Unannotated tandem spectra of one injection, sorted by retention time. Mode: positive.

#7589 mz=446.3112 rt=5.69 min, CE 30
strong (>30%): 88.1118
medium (5-30%): 52.5782 59.0603 76.5336 104.4792

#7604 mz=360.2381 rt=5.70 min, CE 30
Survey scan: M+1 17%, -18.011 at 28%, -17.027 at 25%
strong (>30%): 76.9711 88.1118 99.0435 189.1949 189.8052

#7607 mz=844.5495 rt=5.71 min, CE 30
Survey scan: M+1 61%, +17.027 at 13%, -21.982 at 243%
strong (>30%): 184.0731
medium (5-30%): 661.4782
weak (<5%): 185.0766

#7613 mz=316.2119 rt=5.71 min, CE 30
strong (>30%): 76.8746 102.0913 111.0433 112.0416 113.0030 179.7814 190.9210 316.2152

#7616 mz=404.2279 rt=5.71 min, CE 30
strong (>30%): 88.1118 97.0645 99.0439 100.9024 182.0473 329.3851

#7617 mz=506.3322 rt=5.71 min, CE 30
strong (>30%): 88.1120 103.6787
medium (5-30%): 65.7913 71.5340 100.8487 115.8609

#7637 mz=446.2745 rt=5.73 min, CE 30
strong (>30%): 88.1121 195.8366
medium (5-30%): 53.0189 102.1276

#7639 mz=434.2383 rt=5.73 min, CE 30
strong (>30%): 54.0594 74.0964 88.1120 97.0646 99.0439 115.0954

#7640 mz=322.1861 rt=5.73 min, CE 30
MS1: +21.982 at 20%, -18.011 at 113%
strong (>30%): 62.8694 79.7055 159.5773 168.3353 169.6669 262.3328

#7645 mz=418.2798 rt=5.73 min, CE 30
strong (>30%): 59.0602 74.0964 88.1120
medium (5-30%): 403.0692

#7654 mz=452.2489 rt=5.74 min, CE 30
strong (>30%): 69.5970 85.0108 114.4856 116.2091 133.0857 197.6370

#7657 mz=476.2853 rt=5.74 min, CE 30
strong (>30%): 55.9831 59.0602 88.1119 99.0439 161.8757 460.7953

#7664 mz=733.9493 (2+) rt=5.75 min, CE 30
strong (>30%): 166.1588 715.9617 716.4618
medium (5-30%): 184.0732 202.1073 216.1225 284.1855 285.1813 298.2011 325.7209 326.2227 367.2605 426.2720 432.7783 485.2885 499.3016 508.3524 533.3345 567.3663 608.9025 609.4091 716.9629 768.4663 850.5465 1051.6471 1133.7213 1265.7582 1266.7653

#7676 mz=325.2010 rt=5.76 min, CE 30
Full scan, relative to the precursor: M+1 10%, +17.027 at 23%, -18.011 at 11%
strong (>30%): 60.5608 63.7639 130.1606

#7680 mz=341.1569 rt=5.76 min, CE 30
strong (>30%): 54.2701 61.4580 165.1974 341.1538

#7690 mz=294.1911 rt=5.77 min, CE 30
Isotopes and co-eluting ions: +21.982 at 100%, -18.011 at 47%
strong (>30%): 57.0485 64.2500 205.8844 264.8216

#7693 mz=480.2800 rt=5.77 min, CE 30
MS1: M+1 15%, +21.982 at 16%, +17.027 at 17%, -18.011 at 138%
strong (>30%): 76.7920 88.1121 88.2533 463.9122
medium (5-30%): 238.4153 303.7974

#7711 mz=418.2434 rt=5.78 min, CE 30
strong (>30%): 59.0605 74.0963 88.1120 97.0653 103.8678 201.0719 284.7402

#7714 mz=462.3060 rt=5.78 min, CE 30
strong (>30%): 59.0604 88.1119 97.0646 102.1274 115.0481 219.8905 413.6595

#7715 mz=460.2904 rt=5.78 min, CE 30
strong (>30%): 59.0605 88.1122 119.0856
medium (5-30%): 110.8692

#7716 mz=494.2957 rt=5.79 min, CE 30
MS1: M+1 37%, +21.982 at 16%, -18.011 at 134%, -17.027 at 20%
strong (>30%): 59.0603 67.9280 87.9452 88.1113 279.3105 338.1475 338.9538

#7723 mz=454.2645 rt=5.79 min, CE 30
strong (>30%): 51.5478 69.7632 97.7189 99.0814 107.8187 113.3019 138.5325 147.8432

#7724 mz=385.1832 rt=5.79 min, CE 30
strong (>30%): 59.0602 77.9161 109.0650 137.0575

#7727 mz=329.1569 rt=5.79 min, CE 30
strong (>30%): 59.0601 88.1124 255.1202 288.1271

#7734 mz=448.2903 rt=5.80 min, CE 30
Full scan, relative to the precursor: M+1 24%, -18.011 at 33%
strong (>30%): 59.0603 88.1119
medium (5-30%): 74.0964 99.0441

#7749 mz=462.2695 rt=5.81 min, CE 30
strong (>30%): 59.0605 88.1120 97.0650 102.1274 310.7693

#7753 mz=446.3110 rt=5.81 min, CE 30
strong (>30%): 83.5687 88.1121
medium (5-30%): 211.9512 309.5024

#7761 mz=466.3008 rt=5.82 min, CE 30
strong (>30%): 50.2990 59.8798 97.2379 128.8026 160.9819 229.3442 257.6939 277.1755 359.7464

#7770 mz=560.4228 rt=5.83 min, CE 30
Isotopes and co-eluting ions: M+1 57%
strong (>30%): 88.1119

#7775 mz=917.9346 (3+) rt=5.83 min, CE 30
strong (>30%): 917.9368
medium (5-30%): 202.1080 285.1812 385.2706 476.3185 476.8223 485.2878 517.3550 567.3649 617.9076 618.4117 618.9133 668.4457 759.5029 759.9974 800.5359 817.2151 817.5418 817.8756 1151.7058 1152.7256 1284.3271 1284.8271 1435.8879
weak (<5%): 790.5117 1153.7701 1285.3229 1718.0669

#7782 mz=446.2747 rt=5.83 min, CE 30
strong (>30%): 88.1119 102.1281
medium (5-30%): 58.8118 60.2384 80.7025 89.4758 91.0641 110.3640 152.2435 228.5034 243.6523

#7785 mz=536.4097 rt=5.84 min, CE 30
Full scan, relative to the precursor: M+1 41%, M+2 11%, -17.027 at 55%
strong (>30%): 436.3210 536.4098
medium (5-30%): 396.2909
weak (<5%): 74.8759 123.1172 153.0766 163.0228 319.1046

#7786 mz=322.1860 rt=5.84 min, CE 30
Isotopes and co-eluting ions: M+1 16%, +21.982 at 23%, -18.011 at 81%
strong (>30%): 53.0197 57.0335 58.3257 67.1511 73.8260 197.7062 220.6455

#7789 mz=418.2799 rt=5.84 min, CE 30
strong (>30%): 59.0602 74.0968 82.0701 88.1119 123.0800 265.2298 307.8495 330.6755 362.1960

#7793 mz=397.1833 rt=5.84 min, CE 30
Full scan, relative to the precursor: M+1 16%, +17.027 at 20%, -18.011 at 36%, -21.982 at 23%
strong (>30%): 85.5922 153.2427 166.2363 172.5640

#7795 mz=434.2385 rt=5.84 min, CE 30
strong (>30%): 59.0603 74.0965 88.1123 92.0261 97.0644 123.0802 415.0450

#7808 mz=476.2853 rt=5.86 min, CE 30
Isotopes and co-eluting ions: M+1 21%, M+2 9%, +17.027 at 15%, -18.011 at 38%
strong (>30%): 59.0603 67.2205 78.8571 83.5029 88.1123 209.0980 306.5295

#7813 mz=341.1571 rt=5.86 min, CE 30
strong (>30%): 85.9900 97.0649 209.0781 341.1573

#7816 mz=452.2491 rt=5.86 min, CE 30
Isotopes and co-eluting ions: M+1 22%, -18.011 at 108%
strong (>30%): 62.8187 76.8560 102.1124 133.0855 144.0811

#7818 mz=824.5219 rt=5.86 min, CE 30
strong (>30%): 184.0731
weak (<5%): 185.0762

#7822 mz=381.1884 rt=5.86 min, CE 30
strong (>30%): 58.6661 347.0431 381.1912

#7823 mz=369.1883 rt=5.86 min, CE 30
strong (>30%): 62.1775 62.5917 101.5332 141.0917 369.1864

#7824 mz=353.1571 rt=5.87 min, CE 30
strong (>30%): 55.7150 68.6610 71.1217 316.8042 353.1559

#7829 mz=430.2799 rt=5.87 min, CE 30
strong (>30%): 59.0605 88.1119 96.9119 146.0811

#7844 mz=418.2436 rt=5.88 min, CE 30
strong (>30%): 71.3848 72.8172 77.9845 88.1119 123.1158 190.5750 201.7319 266.4185

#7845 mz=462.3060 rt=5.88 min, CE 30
strong (>30%): 84.9016 88.1121 97.0644 98.1317 99.0441 102.1272 192.1989

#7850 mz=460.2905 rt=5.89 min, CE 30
strong (>30%): 88.1122 102.1281 119.0857
medium (5-30%): 232.0997

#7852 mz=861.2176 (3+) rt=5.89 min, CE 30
strong (>30%): 184.0731 202.1075 216.1228 861.2229
medium (5-30%): 284.1853 285.1809 298.2021 367.2593 385.2698 476.3184 485.2860 517.8605 567.3682 568.3643 674.9233 723.1485 761.4852 768.4668 769.4701 789.8428 790.1802 790.5129 868.5530 1143.2208 1151.7255 1199.7328 1200.2535 1434.9271

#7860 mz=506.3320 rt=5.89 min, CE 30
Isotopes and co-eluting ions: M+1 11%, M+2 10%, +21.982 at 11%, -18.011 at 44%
strong (>30%): 70.9766 88.1120 101.0596
medium (5-30%): 59.0605

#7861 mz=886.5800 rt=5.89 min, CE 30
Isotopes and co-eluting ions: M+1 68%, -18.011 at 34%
strong (>30%): 184.0732
weak (<5%): 101.1850 184.0526

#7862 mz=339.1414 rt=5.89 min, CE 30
strong (>30%): 66.9774 129.1018 131.9749 209.0768 256.2646

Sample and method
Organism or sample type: Caenorhabditis elegans
Instrument: Thermo Orbitrap ID-X Tribrid
Time: day 1 adult
Medium: NGM plates with OP50, 51 mM NaCl
Method: positive mode lipidomics, C18
Material: whole worms (day 1 adults)
Genotype: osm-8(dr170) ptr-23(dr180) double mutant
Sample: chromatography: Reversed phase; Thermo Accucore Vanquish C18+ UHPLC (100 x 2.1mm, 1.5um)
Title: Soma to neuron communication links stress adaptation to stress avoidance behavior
